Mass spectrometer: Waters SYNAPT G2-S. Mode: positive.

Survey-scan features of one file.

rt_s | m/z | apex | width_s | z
1139 | 411.311 | 4.8e3 | 18 | -
1139 | 903.747 | 4.8e3 | 21 | -
1142 | 123.092 | 1.4e4 | 599 | -
1142 | 576.410 | 1.2e4 | 370 | -
1142 | 620.436 | 1.1e4 | 370 | 1
1142 | 223.064 | 1.0e4 | 53 | -
1142 | 643.527 | 9.0e3 | 142 | -
1142 | 388.253 | 8.6e3 | 385 | -
1142 | 89.060 | 7.9e3 | 614 | -
1142 | 682.497 | 6.1e3 | 55 | -
1142 | 631.393 | 6.0e3 | 58 | -
1142 | 298.347 | 5.7e3 | 52 | -
1145 | 532.384 | 1.2e4 | 370 | -
1145 | 432.280 | 1.2e4 | 367 | -
1145 | 445.121 | 9.3e3 | 35 | -
1145 | 361.366 | 8.0e3 | 370 | -
1145 | 371.102 | 7.7e3 | 32 | -
1145 | 341.018 | 7.2e3 | 38 | -
1145 | 221.085 | 6.5e3 | 32 | -
1145 | 113.133 | 5.9e3 | 50 | -
1145 | 913.760 | 4.4e3 | 26 | -
1148 | 476.307 | 1.3e4 | 370 | -
1148 | 139.123 | 1.3e4 | 385 | -
1148 | 209.201 | 1.2e4 | 367 | -
1148 | 503.107 | 9.7e3 | 61 | -
1148 | 283.175 | 8.4e3 | 599 | -
1148 | 305.248 | 6.7e3 | 492 | -
1148 | 366.373 | 5.5e3 | 35 | -
1151 | 134.978 | 1.4e4 | 353 | -
1151 | 153.139 | 1.0e4 | 411 | -
1151 | 415.255 | 9.5e3 | 373 | -
1151 | 304.301 | 8.8e3 | 382 | -
1151 | 195.186 | 7.5e3 | 364 | -
1151 | 564.359 | 6.8e3 | 434 | -
1151 | 798.666 | 6.2e3 | 50 | -
1151 | 708.489 | 6.0e3 | 58 | -
1151 | 104.107 | 5.6e3 | 38 | -
1151 | 326.378 | 4.6e3 | 23 | -
1154 | 312.362 | 9.0e3 | 370 | -
1154 | 839.654 | 7.9e3 | 72 | -
